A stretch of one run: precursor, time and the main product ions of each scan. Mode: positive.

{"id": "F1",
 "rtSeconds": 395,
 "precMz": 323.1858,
 "msms": [[77.9333,11.6],[88.8905,9.6],[105.0686,10.6],[117.0725,15.2],[131.0889,9.5],[133.0649,10.8],[136.0819,12.4],[137.0635,18.2],[139.0933,10.2],[145.1044,14.1],[149.1064,9.2],[163.0892,10.6],[172.0982,9.1],[178.0855,10.2],[179.0752,9.1],[180.1013,11.9],[181.1132,9.5],[194.9381,9.2],[201.1875,10.5],[231.0975,9.2],[232.1351,9.6],[233.1113,10.9],[233.1568,11.6],[238.2961,9.6],[280.1093,9.5],[307.2159,10.4],[321.1180,16.4],[323.1863,100.0]]}

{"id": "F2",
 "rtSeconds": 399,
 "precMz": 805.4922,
 "msms": [[113.0655,13.9],[126.0884,14.7],[141.0577,13.4],[148.1129,25.1],[155.0707,14.3],[180.1024,94.9],[181.1052,17.8],[205.1034,12.9],[209.1312,50.9],[219.1709,11.9],[293.1892,18.2],[299.1382,11.8],[305.1873,60.5],[345.1542,12.6],[362.1336,12.4],[388.2280,24.1],[413.1974,11.7],[492.2442,24.8],[493.1308,11.7],[499.1466,17.0],[501.3081,18.5],[502.2802,11.7],[513.3116,100.0],[514.3110,35.4],[563.2844,11.7],[595.3511,15.6],[617.3472,23.6],[662.2537,12.4]]}

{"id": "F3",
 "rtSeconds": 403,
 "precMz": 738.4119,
 "msms": [[126.0889,5.4],[129.1030,3.4],[136.1120,3.6],[138.0885,3.1],[152.1087,2.4],[155.0704,4.2],[155.1164,2.4],[162.0891,2.4],[166.0822,2.6],[168.1023,4.0],[180.1020,100.0],[181.1042,11.4],[210.1055,2.4],[231.1329,2.4],[266.0952,2.6],[289.1044,3.1],[293.1874,4.7],[305.1870,10.1],[306.1843,2.8],[309.1416,4.2],[313.1434,2.7],[322.1906,3.9],[368.1884,7.1],[369.1941,2.9],[434.2317,33.2],[435.2289,6.2],[447.1894,2.9],[738.4117,2.4]]}

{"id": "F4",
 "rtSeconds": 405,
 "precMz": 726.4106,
 "msms": [[108.0832,6.7],[120.0802,10.2],[126.0911,5.7],[129.1042,5.8],[136.0723,6.2],[136.1142,5.2],[155.0720,5.1],[159.0972,5.3],[168.1040,5.0],[180.1015,75.3],[181.0473,4.7],[181.1050,9.4],[182.1093,5.1],[192.0958,5.4],[263.1331,5.1],[293.1874,7.2],[306.1827,5.5],[309.1451,100.0],[310.1480,23.3],[311.1459,6.2],[338.0980,5.2],[398.2531,4.8],[403.2133,4.8],[422.2325,14.1],[434.2317,16.6],[435.2249,5.1],[437.1820,5.3],[470.2689,7.3]]}

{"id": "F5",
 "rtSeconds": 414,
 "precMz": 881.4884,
 "msms": [[136.0772,10.7],[141.0568,4.0],[155.0691,5.4],[159.0938,4.8],[166.0868,4.8],[168.1014,4.1],[173.0817,5.6],[180.1058,9.9],[181.1077,6.0],[213.1131,4.8],[217.1049,4.7],[231.0892,4.7],[231.1198,3.9],[275.1703,5.1],[301.1625,4.7],[370.1870,4.0],[395.1577,4.9],[429.2734,4.7],[464.2207,100.0],[465.2279,27.0],[502.2851,4.0],[589.3058,67.8],[590.3132,32.8],[591.3017,5.8],[594.3346,6.2],[756.3977,10.6],[757.4088,5.6],[881.4853,18.8]]}

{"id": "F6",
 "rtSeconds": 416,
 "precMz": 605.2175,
 "msms": [[123.1184,7.6],[133.0669,8.7],[136.0760,10.1],[148.0771,10.5],[166.0861,23.2],[168.1015,11.0],[180.1021,20.1],[180.1350,9.0],[181.0466,9.8],[192.1034,8.1],[270.1576,8.1],[271.1435,9.8],[277.2143,7.7],[289.1550,20.9],[301.1548,13.4],[303.1230,8.0],[311.2050,9.8],[315.0486,17.5],[316.0572,8.9],[345.1773,8.7],[378.0841,11.4],[388.2028,8.1],[465.2120,8.7],[480.1324,100.0],[481.1347,49.4],[483.1456,7.7],[495.1467,9.5],[605.2175,22.8]]}

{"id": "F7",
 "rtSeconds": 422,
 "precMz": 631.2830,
 "msms": [[155.0695,10.5],[164.0690,9.3],[166.0867,18.5],[168.1049,8.8],[178.0467,8.3],[180.1029,37.5],[181.1114,9.3],[192.1031,9.4],[210.1169,11.4],[253.1335,25.4],[279.1112,12.8],[285.1608,100.0],[286.1619,14.9],[297.1249,36.6],[298.1298,9.1],[311.1395,24.9],[312.1465,11.6],[329.1565,8.5],[335.1587,12.0],[347.1628,20.3],[418.2165,22.2],[429.1721,10.1],[444.1951,77.7],[445.1973,24.5],[446.1674,10.1],[462.2058,68.5],[463.2130,33.9],[464.2073,12.2]]}

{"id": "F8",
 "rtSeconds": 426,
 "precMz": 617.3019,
 "msms": [[126.0933,2.8],[138.0915,3.2],[148.0765,100.0],[149.0797,13.6],[166.0870,54.0],[167.0895,5.9],[168.1022,3.2],[173.0830,2.8],[180.1043,5.4],[181.1039,2.8],[192.0676,4.2],[231.1528,5.3],[241.1360,5.5],[255.1457,2.9],[273.1609,21.3],[274.1672,3.8],[275.1407,3.8],[283.1463,17.3],[291.1721,7.8],[292.1679,4.5],[299.1440,2.9],[301.1545,21.3],[302.1670,3.2],[303.1667,3.0],[323.1660,3.1],[345.1471,3.2],[361.1412,3.3],[482.2277,2.9]]}

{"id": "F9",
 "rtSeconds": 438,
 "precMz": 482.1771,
 "msms": [[133.0991,10.5],[145.1008,10.3],[149.0957,93.2],[151.0747,19.3],[175.1110,25.4],[189.1278,40.6],[201.0804,14.6],[229.1548,13.7],[256.1233,15.0],[258.1448,32.1],[270.1023,19.2],[270.1405,100.0],[271.1468,46.8],[272.1565,10.7],[273.1531,11.7],[282.1380,19.8],[283.1678,11.0],[298.1373,21.6],[300.1533,22.1],[314.1700,11.7],[335.1921,11.6],[360.1487,20.4],[392.1438,25.8],[404.1956,10.5],[420.1889,11.9],[464.1706,12.5],[480.1637,21.5],[482.1773,99.3]]}

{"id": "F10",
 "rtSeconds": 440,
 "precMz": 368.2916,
 "msms": [[91.0565,19.4],[132.0126,39.1],[135.1156,17.7],[139.0717,19.0],[145.0306,36.4],[146.0323,15.9],[171.1106,30.9],[177.0523,47.5],[185.1338,24.3],[189.1685,23.4],[206.0911,16.1],[244.1315,16.6],[252.1183,16.3],[252.2680,26.3],[280.2650,83.4],[281.2635,20.1],[283.1431,24.3],[285.1173,18.8],[292.1814,17.2],[298.2773,34.4],[318.1315,19.9],[322.2867,33.5],[323.2897,19.9],[324.1974,18.8],[349.2820,17.9],[350.2834,100.0],[351.2860,29.2],[362.0762,18.1]]}

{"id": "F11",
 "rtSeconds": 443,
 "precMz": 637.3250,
 "msms": [[79.9817,7.9],[127.0775,6.7],[149.0571,9.6],[150.0866,9.0],[168.1008,8.6],[171.1208,9.1],[180.1012,73.9],[181.1048,13.5],[183.1215,7.6],[225.1341,7.3],[257.1614,8.3],[264.1159,7.8],[273.1678,8.4],[277.1189,7.6],[315.1751,6.8],[339.1110,7.4],[342.1855,7.3],[342.2221,7.2],[345.1465,100.0],[346.1497,17.8],[347.1496,9.5],[361.1147,7.2],[423.2719,8.5],[514.2626,8.0],[618.4000,7.3],[634.3406,6.9],[635.3767,11.8],[635.4260,18.0]]}

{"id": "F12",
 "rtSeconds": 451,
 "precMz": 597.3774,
 "msms": [[126.0929,9.4],[138.0927,3.6],[180.1077,100.0],[181.1071,53.1],[182.1088,3.7],[303.1727,2.3],[305.1901,27.9],[306.1922,5.1]]}

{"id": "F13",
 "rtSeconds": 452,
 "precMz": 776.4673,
 "msms": [[126.0914,2.0],[180.1031,100.0],[181.1055,12.5],[303.1734,4.4],[305.1887,11.0],[306.1891,3.3],[359.2008,26.3],[360.2038,6.8],[484.2853,75.3],[485.2879,24.7],[486.2896,5.5]]}

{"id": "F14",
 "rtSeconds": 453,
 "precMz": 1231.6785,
 "msms": [[141.0565,8.9],[155.0704,21.5],[173.0837,12.2],[180.1036,15.9],[191.0927,5.2],[205.1108,5.4],[213.1168,6.7],[249.1329,7.2],[331.1395,11.2],[349.1505,9.0],[367.1576,11.1],[385.1484,8.1],[403.1596,5.1],[456.2243,22.4],[510.2336,56.5],[511.2381,21.0],[512.2385,5.9],[619.3655,5.3],[633.2891,7.4],[635.3199,100.0],[636.3210,46.9],[636.3915,5.6],[637.3257,16.7],[653.3160,5.4],[927.4966,5.7],[939.5084,5.5],[1229.6638,7.5],[1231.6765,66.3]]}

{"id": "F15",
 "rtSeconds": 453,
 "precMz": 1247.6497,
 "msms": [[99.0478,2.9],[111.0427,2.3],[141.0563,5.8],[155.0705,14.4],[173.0822,2.7],[180.1045,10.3],[199.0967,4.2],[205.1086,2.3],[213.1156,2.3],[217.1062,2.7],[231.1248,2.3],[249.1337,4.0],[257.0414,2.4],[257.1448,2.9],[305.1886,2.2],[399.1852,2.4],[472.1901,2.6],[526.2045,2.7],[595.3583,4.4],[596.3528,2.3],[649.2839,11.1],[649.3542,2.5],[650.2869,7.0],[651.2886,100.0],[652.2940,42.3],[653.2897,18.3],[654.2977,7.6],[655.2801,2.6]]}

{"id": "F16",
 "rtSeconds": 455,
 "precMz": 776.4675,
 "msms": [[180.1030,100.0],[181.1070,13.4],[303.1732,5.8],[305.1886,14.0],[306.1921,3.7],[359.2009,24.4],[360.2020,5.8],[413.2733,2.5],[484.2847,71.8],[485.2868,26.9],[486.2948,4.8]]}

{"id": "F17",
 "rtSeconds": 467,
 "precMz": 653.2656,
 "msms": [[91.0699,7.8],[136.1116,10.9],[167.0750,7.2],[180.1036,29.1],[203.0932,8.1],[207.1172,10.5],[219.0797,8.9],[238.1024,8.6],[293.1777,9.2],[311.1298,7.3],[315.1724,9.2],[316.1728,9.0],[317.0710,11.5],[335.2583,8.1],[339.2465,10.0],[351.2097,8.1],[359.1547,8.0],[372.1964,7.7],[440.2230,7.2],[449.2229,9.0],[493.2364,8.4],[595.2595,7.3],[614.1962,7.5],[616.1863,15.4],[619.3305,7.8],[651.3603,8.1],[651.4031,12.1],[653.2674,100.0]]}

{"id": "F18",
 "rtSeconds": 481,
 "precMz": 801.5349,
 "msms": [[411.2556,100.0],[412.2585,30.0],[413.2658,10.4],[414.2725,2.1]]}

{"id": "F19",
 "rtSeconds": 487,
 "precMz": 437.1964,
 "msms": [[93.0704,10.5],[109.0984,8.0],[131.0904,10.8],[133.1015,7.9],[135.1193,15.3],[143.0706,11.4],[150.1270,7.9],[159.1161,26.2],[175.1225,8.6],[181.0983,13.5],[192.8338,9.3],[199.1028,12.7],[201.0561,13.3],[205.1561,8.6],[213.1602,9.2],[223.0700,9.3],[239.1859,9.8],[251.2026,9.4],[253.1945,8.1],[254.1966,10.3],[284.1288,18.6],[348.2018,7.9],[350.2148,8.2],[351.6823,8.0],[364.3074,8.6],[379.2195,8.1],[419.2598,10.4],[437.1958,100.0]]}

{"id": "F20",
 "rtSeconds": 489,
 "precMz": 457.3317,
 "msms": [[119.0877,17.5],[145.1028,16.4],[149.0984,43.0],[151.0733,16.8],[159.1138,18.7],[163.0750,22.0],[165.0920,17.3],[171.1157,17.8],[173.1358,18.3],[175.1160,22.8],[175.1526,17.6],[177.1615,15.7],[179.0679,14.3],[180.0973,18.3],[185.0784,14.1],[187.1474,14.1],[189.1256,15.9],[189.1589,30.0],[201.1639,23.6],[203.0432,18.7],[217.0790,16.4],[219.1453,19.8],[227.1819,14.5],[232.2327,13.9],[251.1599,14.6],[264.1013,19.6],[455.3156,49.6],[457.3277,100.0]]}

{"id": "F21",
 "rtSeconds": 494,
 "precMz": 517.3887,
 "msms": [[105.0754,3.1],[119.0914,3.6],[120.0826,3.5],[131.0839,3.5],[135.1154,7.5],[149.0949,3.9],[149.1303,4.4],[168.1149,3.0],[180.1013,8.0],[181.1043,3.1],[187.1545,3.4],[189.1624,4.3],[197.0945,3.6],[203.1848,3.2],[260.1422,3.9],[275.1630,3.4],[275.9715,3.3],[297.1943,4.5],[417.2178,3.1],[449.2577,3.2],[463.2718,3.4],[487.3767,21.7],[488.3819,9.7],[497.3103,3.4],[501.3115,3.5],[515.3291,15.3],[515.3729,19.1],[517.3889,100.0]]}

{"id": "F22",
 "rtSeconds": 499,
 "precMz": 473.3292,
 "msms": [[95.0872,30.4],[107.0842,33.1],[119.0843,33.5],[133.1024,22.6],[152.0819,23.4],[157.0997,23.0],[163.1496,42.5],[165.0947,54.2],[173.1322,26.6],[175.1461,23.4],[185.1349,20.6],[189.1648,19.2],[201.1661,22.6],[205.1197,24.0],[215.1416,21.8],[215.1772,20.2],[217.1560,22.4],[229.1550,17.9],[233.1364,22.6],[261.1555,16.9],[301.2276,16.5],[307.0653,19.8],[360.1012,18.3],[438.2856,18.3],[455.3234,33.9],[471.2710,23.0],[471.3134,20.8],[473.3294,100.0]]}

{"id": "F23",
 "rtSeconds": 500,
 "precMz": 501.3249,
 "msms": [[105.0704,10.3],[107.0868,10.3],[135.0772,10.0],[135.1130,10.2],[145.1008,16.1],[147.1166,16.5],[159.1131,9.9],[168.0963,10.7],[173.1323,14.6],[175.1479,11.1],[189.1677,9.8],[197.1377,11.2],[205.1203,11.3],[217.1582,12.4],[219.1416,16.3],[229.1230,20.5],[233.1579,10.8],[247.1346,13.8],[248.1393,10.5],[265.1445,17.9],[349.2899,10.2],[437.3006,17.3],[438.3089,12.4],[439.2963,11.0],[455.3177,16.2],[483.3114,16.7],[499.3199,14.8],[501.3323,100.0]]}

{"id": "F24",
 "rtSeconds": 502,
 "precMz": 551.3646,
 "msms": [[124.0759,8.0],[134.1030,5.1],[136.1125,49.9],[137.1145,6.7],[161.0952,2.7],[168.1032,3.9],[180.1027,100.0],[181.1059,13.1],[199.1649,3.0],[202.0772,3.8],[220.0817,3.2],[227.1732,2.8],[236.0412,3.4],[237.0433,3.6],[259.1818,36.4],[260.1867,7.5],[300.1862,3.2],[301.1963,7.9],[303.1739,4.2],[305.1914,4.7],[315.1709,4.9],[317.2206,4.1],[417.1282,3.7],[426.2775,9.6],[427.2793,6.1],[453.3301,3.1],[535.3042,3.0],[549.3505,8.0]]}

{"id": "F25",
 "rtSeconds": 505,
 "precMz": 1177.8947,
 "msms": [[321.2598,2.2],[339.2711,12.4],[340.2746,3.6],[357.2858,100.0],[357.9033,2.6],[358.2865,66.2],[359.2885,7.2],[375.2935,41.7],[376.2961,9.4],[393.3027,4.1],[767.5890,4.7],[768.5916,2.6],[785.6021,25.5],[786.6039,15.8],[787.6053,3.6]]}

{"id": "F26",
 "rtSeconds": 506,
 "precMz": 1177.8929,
 "msms": [[339.2715,8.1],[340.2731,2.2],[357.2845,100.0],[358.2859,36.7],[359.2878,4.1],[375.2929,18.6],[376.2957,6.2],[393.3033,2.4],[767.5881,2.6],[785.5992,12.3],[786.6014,6.5]]}

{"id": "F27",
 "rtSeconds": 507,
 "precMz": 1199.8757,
 "msms": [[155.0719,4.2],[180.1041,2.5],[413.2686,14.8],[414.2722,4.4],[415.2848,100.0],[416.2882,29.2],[417.2928,4.4],[433.2943,13.4],[434.2968,4.1],[807.5795,13.1],[808.5817,6.5]]}

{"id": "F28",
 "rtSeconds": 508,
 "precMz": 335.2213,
 "msms": [[105.0730,7.3],[109.1076,7.1],[121.0713,7.6],[121.1128,6.3],[149.0647,6.5],[159.1147,8.9],[161.1279,7.2],[184.1265,6.4],[185.1367,10.6],[185.1581,6.6],[190.1165,6.8],[209.1241,8.3],[213.1606,6.6],[223.1496,6.6],[226.1736,7.5],[229.1188,7.4],[238.1696,6.6],[243.1699,9.6],[251.0674,6.4],[254.1638,7.1],[256.1925,6.4],[260.0994,6.8],[264.1986,10.9],[267.2109,13.4],[277.0819,6.8],[295.2032,6.4],[333.2040,10.4],[335.2205,100.0]]}

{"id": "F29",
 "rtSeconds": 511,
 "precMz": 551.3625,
 "msms": [[124.0760,2.2],[126.0918,2.9],[136.1128,29.0],[137.1157,3.8],[180.1029,100.0],[181.1055,13.0],[259.1813,12.4],[260.1862,4.3],[261.1966,2.7],[301.1942,2.6],[305.1877,5.0],[426.2775,6.1]]}

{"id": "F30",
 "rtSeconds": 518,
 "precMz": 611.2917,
 "msms": [[135.0808,4.9],[136.0830,8.3],[149.1546,4.8],[168.1390,5.1],[173.1346,7.6],[195.1821,6.0],[210.0396,5.2],[245.2311,4.8],[247.1586,9.0],[279.2138,4.7],[302.1755,5.2],[304.1881,4.8],[314.2335,5.1],[320.1917,4.9],[322.0654,5.1],[323.1615,5.5],[325.0939,7.2],[333.0121,7.0],[341.1796,5.3],[349.2158,5.3],[468.2505,7.0],[484.2698,5.5],[488.3180,4.9],[551.2671,6.5],[552.2680,8.1],[609.3478,12.4],[609.3894,8.6],[611.2944,100.0]]}

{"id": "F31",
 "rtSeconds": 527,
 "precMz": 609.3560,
 "msms": [[95.0910,7.1],[129.0685,8.7],[137.0608,8.4],[151.0740,13.6],[155.0896,9.3],[161.0926,6.3],[168.1078,9.3],[177.1619,10.2],[180.1055,6.9],[202.1692,9.0],[259.1625,12.6],[268.9042,6.3],[287.1671,7.1],[299.1349,13.5],[301.1566,15.1],[305.1771,8.3],[305.2370,6.7],[309.1376,6.4],[328.1510,7.3],[329.1602,9.3],[466.2565,7.7],[484.2707,100.0],[485.2754,56.9],[575.3843,7.3],[592.4112,7.4],[607.2714,7.9],[607.3591,11.8],[609.3542,50.6]]}

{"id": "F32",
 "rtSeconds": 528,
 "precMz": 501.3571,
 "msms": [[46.0622,4.6],[104.1064,5.1],[107.0831,4.1],[126.0900,4.3],[143.0847,5.1],[149.0932,6.6],[159.1161,5.3],[169.1041,4.1],[177.1619,7.0],[182.1064,4.6],[187.0684,4.3],[189.1615,5.9],[201.1246,6.1],[208.1136,4.9],[213.1210,4.2],[221.1189,4.5],[246.1422,4.2],[249.1184,6.2],[261.1766,5.4],[262.2623,4.8],[291.2344,4.2],[413.3530,4.5],[415.2384,6.3],[454.7159,4.3],[468.3036,6.7],[485.3582,4.4],[499.3400,18.6],[501.3588,100.0]]}

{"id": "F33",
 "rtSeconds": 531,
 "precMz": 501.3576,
 "msms": [[102.8875,5.7],[117.0719,6.1],[128.0702,11.5],[135.1216,6.5],[145.1024,7.9],[161.1047,5.9],[165.0908,7.2],[165.8784,7.0],[168.1074,5.7],[169.1028,8.5],[179.1174,6.1],[187.1111,10.0],[187.1474,12.5],[189.1608,6.5],[212.0986,5.8],[221.1346,14.9],[239.1701,5.7],[263.1660,5.7],[293.1715,6.0],[329.1781,5.8],[337.2778,9.5],[445.3301,5.7],[447.3267,7.7],[467.3102,10.0],[485.3066,9.6],[486.3521,8.3],[499.3467,18.3],[501.3598,100.0]]}

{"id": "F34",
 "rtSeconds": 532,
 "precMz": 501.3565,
 "msms": [[109.1051,6.7],[128.0655,4.6],[153.1254,4.6],[158.0793,3.9],[159.1107,5.0],[161.1355,3.9],[166.0831,4.0],[177.0562,6.4],[187.1483,5.2],[189.1666,4.9],[203.0758,5.4],[229.1578,3.9],[238.1573,3.9],[239.0693,4.0],[244.8760,4.1],[255.1023,4.8],[265.1390,3.9],[337.2755,10.0],[338.2815,7.6],[338.3048,4.1],[350.7623,4.4],[399.4286,4.0],[457.3365,5.6],[481.3195,4.0],[482.3007,6.0],[483.3088,4.0],[499.3410,18.5],[501.3583,100.0]]}

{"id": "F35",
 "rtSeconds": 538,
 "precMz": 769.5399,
 "msms": [[120.0781,6.4],[155.0662,7.5],[165.0916,12.5],[166.0916,7.7],[167.1145,6.5],[168.0995,10.1],[180.1051,10.3],[203.1079,5.9],[205.1211,8.6],[293.1899,5.8],[316.0998,5.2],[328.1527,14.2],[374.2097,6.0],[417.1985,6.4],[423.3299,14.2],[530.3964,5.3],[590.4233,100.0],[591.4258,36.5],[592.4288,10.2],[608.4321,56.7],[609.4349,22.4],[610.4457,6.2],[626.4504,25.7],[627.4540,10.5],[715.4995,26.0],[716.5108,10.0],[733.5206,11.9],[734.5242,6.4]]}

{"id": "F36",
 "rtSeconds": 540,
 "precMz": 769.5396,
 "msms": [[107.0890,8.0],[136.0481,7.5],[155.0684,9.0],[168.1073,14.1],[178.0866,8.8],[180.1036,8.2],[203.1125,9.7],[229.1227,8.5],[328.1607,13.5],[343.1355,7.8],[373.1937,7.5],[390.2733,7.4],[423.3312,8.9],[438.2148,8.1],[445.2333,7.5],[590.4234,100.0],[591.4252,54.6],[592.4434,12.7],[606.4087,7.2],[608.4343,19.8],[609.4420,18.1],[624.4352,8.3],[626.4548,12.2],[715.5135,23.5],[716.5184,14.9],[733.5241,10.1],[734.5267,11.5],[750.5377,8.7]]}

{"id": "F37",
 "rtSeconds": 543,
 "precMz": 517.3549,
 "msms": [[110.0737,12.7],[121.0823,14.2],[135.1201,13.7],[137.0656,13.0],[143.0879,14.5],[145.1099,12.4],[147.1176,17.9],[149.0928,15.5],[159.1155,16.1],[189.1259,17.7],[199.1089,11.9],[205.1224,19.8],[223.1647,12.2],[225.1795,12.2],[237.1770,11.9],[271.1203,14.3],[278.1818,12.1],[297.1679,12.6],[319.2376,13.8],[327.1005,13.0],[337.2352,15.5],[349.2195,18.7],[479.3157,15.1],[501.3524,17.7],[514.3146,14.6],[515.2727,13.0],[515.3401,50.1],[517.3542,100.0]]}

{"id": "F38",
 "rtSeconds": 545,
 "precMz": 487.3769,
 "msms": [[95.0864,5.6],[105.0715,5.7],[109.1046,4.7],[119.0884,5.6],[121.1013,6.0],[133.1034,6.3],[159.1156,5.1],[165.0931,5.2],[173.1310,5.3],[175.1472,7.7],[177.1589,5.3],[187.1482,11.7],[189.1249,5.2],[189.1623,7.9],[199.1479,5.2],[203.1824,4.8],[207.1657,5.1],[233.1536,8.0],[235.1687,11.8],[243.1331,5.4],[261.1527,4.8],[269.1865,4.9],[357.2712,6.1],[433.3102,4.7],[469.3268,5.0],[485.3086,9.8],[485.3418,5.7],[487.3803,100.0]]}

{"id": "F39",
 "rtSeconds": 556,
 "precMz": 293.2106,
 "msms": [[61.9713,7.3],[97.0706,7.6],[115.1079,7.8],[122.0362,17.5],[123.0766,7.7],[134.0431,7.8],[137.0605,100.0],[138.0622,13.0],[145.1044,9.7],[146.0729,7.4],[147.1159,11.0],[180.0149,7.5],[203.1112,7.7],[209.1039,8.8],[215.1053,10.7],[223.1110,8.1],[225.1555,9.7],[228.1240,9.1],[230.1216,8.1],[231.1204,12.9],[231.2147,7.4],[243.1002,7.4],[246.1138,8.1],[253.1284,8.8],[261.1378,15.5],[269.1489,8.6],[290.1398,7.7],[293.2089,7.4]]}

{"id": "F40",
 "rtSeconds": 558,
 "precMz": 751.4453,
 "msms": [[301.1406,9.9],[302.1459,2.6],[308.0948,3.8],[351.1941,5.1],[369.2051,14.4],[370.2118,5.1],[387.2174,100.0],[388.2202,26.8],[389.2236,5.0]]}

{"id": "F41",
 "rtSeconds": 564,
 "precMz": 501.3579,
 "msms": [[121.0713,3.3],[129.0731,3.4],[139.0296,3.2],[147.0855,3.9],[158.0994,3.4],[177.1759,3.3],[180.0923,3.7],[196.0911,3.8],[202.0128,7.1],[215.1140,4.2],[265.1365,3.4],[298.1546,3.4],[321.2345,5.8],[333.2440,3.4],[336.2663,3.2],[337.2717,8.2],[338.2753,3.5],[351.0753,6.5],[359.1411,3.7],[361.0637,3.2],[370.2047,3.5],[387.2828,3.4],[388.1357,3.4],[457.3418,5.4],[469.3712,3.4],[482.3428,3.9],[499.3681,17.1],[501.3598,100.0]]}

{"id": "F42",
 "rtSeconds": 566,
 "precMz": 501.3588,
 "msms": [[91.0585,2.9],[131.0886,5.9],[137.0586,3.2],[187.1110,5.0],[207.1028,3.8],[220.0576,3.0],[221.0258,2.8],[249.9916,4.0],[252.2702,2.9],[264.2630,3.3],[270.0367,4.4],[273.0075,2.8],[282.2900,4.1],[289.1725,2.7],[297.1396,2.9],[306.1222,2.9],[316.1143,2.9],[317.2002,4.0],[337.2771,5.2],[350.0943,4.2],[351.0952,3.6],[387.2042,3.2],[400.1888,3.6],[441.3362,4.4],[498.3646,3.2],[499.3482,18.4],[499.4324,3.6],[501.3565,100.0]]}

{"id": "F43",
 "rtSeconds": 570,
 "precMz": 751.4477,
 "msms": [[301.1423,3.7],[351.1985,3.8],[369.2068,12.0],[370.2125,2.3],[387.2183,100.0],[388.2214,30.7],[389.2247,4.1]]}

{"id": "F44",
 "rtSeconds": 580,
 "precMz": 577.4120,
 "msms": [[104.1130,5.7],[124.0775,5.4],[127.0398,4.7],[135.0808,8.1],[137.0623,4.7],[149.0794,4.7],[171.1239,5.2],[173.0992,5.3],[180.1017,8.3],[200.8602,4.6],[205.0768,4.6],[220.0959,5.5],[237.1801,5.0],[241.1178,5.1],[254.0751,4.7],[277.2245,7.3],[293.2074,6.0],[299.0685,4.8],[300.2384,5.2],[307.1763,4.8],[321.2421,9.7],[388.2577,5.5],[415.2916,5.3],[421.1942,6.7],[483.3670,4.8],[497.3303,6.4],[575.3268,5.0],[577.4114,100.0]]}

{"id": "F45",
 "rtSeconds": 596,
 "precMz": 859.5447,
 "msms": [[147.0781,3.9],[149.0962,3.2],[175.1221,3.1],[180.0975,3.1],[229.2038,2.9],[235.1789,2.7],[248.2107,3.2],[264.2309,2.9],[275.2090,3.0],[314.1838,2.8],[347.2569,2.7],[351.1813,3.3],[385.1997,6.2],[388.2239,2.8],[403.2077,4.9],[409.1929,3.8],[455.3124,4.4],[467.3234,2.7],[481.3302,3.5],[487.3835,3.1],[497.3193,3.2],[513.3650,2.8],[547.2897,3.5],[637.3212,3.5],[682.2249,2.7],[838.5682,3.5],[856.3966,3.7],[859.5441,100.0]]}

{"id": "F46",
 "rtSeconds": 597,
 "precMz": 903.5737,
 "msms": [[155.0691,5.6],[156.0730,3.2],[159.1107,2.7],[176.1063,2.6],[177.1630,2.6],[210.1258,4.1],[269.1422,2.4],[278.0224,2.9],[287.1419,2.8],[289.1553,2.4],[306.2541,2.4],[323.7724,2.7],[368.0849,2.4],[403.2236,2.8],[441.1447,2.6],[441.2074,3.2],[456.3208,2.5],[471.3586,2.8],[481.2731,2.9],[483.2288,4.0],[487.3695,3.1],[501.3569,3.6],[536.2551,2.4],[603.0443,2.5],[828.7427,2.4],[896.5391,3.5],[899.6270,2.7],[903.5723,100.0]]}

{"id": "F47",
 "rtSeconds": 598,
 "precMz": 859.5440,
 "msms": [[131.0708,3.3],[133.0877,3.6],[136.0764,2.3],[137.0257,1.8],[155.0750,2.2],[159.1205,2.2],[177.1141,2.1],[186.0842,1.8],[221.1553,3.2],[271.2002,2.5],[275.1577,1.8],[291.2361,2.2],[316.8632,1.8],[347.2638,1.8],[357.2669,2.1],[372.3066,1.9],[381.7666,1.9],[387.2176,3.3],[395.1714,2.8],[417.2087,2.3],[429.3159,2.4],[456.3402,1.8],[485.4830,2.1],[493.2575,1.9],[502.3224,1.9],[608.7975,2.0],[855.5919,2.7],[859.5427,100.0]]}

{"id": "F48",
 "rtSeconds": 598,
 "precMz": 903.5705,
 "msms": [[120.0845,3.9],[129.1040,3.0],[133.0882,6.4],[136.0833,2.6],[155.0704,4.3],[161.1353,2.7],[163.0713,2.7],[168.1076,2.8],[173.0816,2.8],[211.0918,2.9],[213.1265,2.8],[229.1605,2.7],[259.1084,3.1],[293.2145,3.0],[443.2926,2.8],[444.2028,2.8],[454.2958,2.9],[485.3081,2.8],[497.3484,3.1],[520.2599,3.1],[577.2875,3.1],[588.3340,4.6],[600.2935,2.7],[602.4578,2.9],[671.0760,3.0],[890.4839,2.8],[901.6149,2.9],[903.5698,100.0]]}

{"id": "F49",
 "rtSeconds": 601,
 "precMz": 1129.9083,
 "msms": [[135.1173,2.5],[149.1333,4.4],[163.1489,3.7],[169.1228,3.7],[177.1644,4.0],[191.1803,2.9],[195.1389,4.6],[205.1964,2.3],[209.1547,3.4],[223.1703,3.7],[237.1855,2.3],[245.2281,3.8],[249.1864,3.7],[263.2016,3.7],[277.2175,2.7],[323.2755,6.0],[341.2864,17.3],[342.2897,5.3],[359.3001,100.0],[360.3011,38.2],[361.3033,4.2]]}

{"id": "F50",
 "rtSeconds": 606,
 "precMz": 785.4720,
 "msms": [[155.0684,2.5],[209.1283,1.7],[265.1559,2.0],[282.1976,2.0],[292.2340,2.3],[292.2701,1.9],[301.2177,2.4],[328.2517,2.0],[351.1664,2.0],[353.1642,2.0],[360.1766,1.7],[375.2468,1.8],[376.2532,3.5],[383.9883,2.0],[392.3100,1.8],[401.2664,1.9],[409.1958,3.8],[410.1957,1.9],[421.2159,2.0],[429.3470,1.9],[443.2934,1.8],[443.3248,3.5],[471.3374,2.1],[481.2277,1.8],[497.3373,1.8],[727.4731,2.6],[783.4674,1.8],[785.4741,100.0]]}

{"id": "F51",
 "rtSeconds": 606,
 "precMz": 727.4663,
 "msms": [[63.0762,6.0],[155.0669,6.3],[159.1188,6.3],[183.1208,6.3],[200.1086,6.4],[203.1116,6.0],[227.1254,6.1],[230.1158,7.1],[231.1724,6.0],[279.1804,6.1],[279.2293,9.0],[283.1434,6.3],[301.2193,12.7],[302.2182,10.4],[349.2713,7.4],[353.1636,9.9],[355.1730,6.8],[366.2492,6.3],[375.2502,27.7],[388.2300,6.8],[399.3284,6.4],[419.2286,6.2],[431.3238,7.3],[455.3268,6.7],[457.3307,8.4],[501.3126,7.1],[725.4771,7.8],[727.4663,100.0]]}

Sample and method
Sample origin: Homo sapiens
Mass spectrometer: maXis
Study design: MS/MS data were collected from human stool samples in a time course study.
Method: maXis instrument, MS/MS
Material: stool
Dataset: Human Stool Study from Human Stool
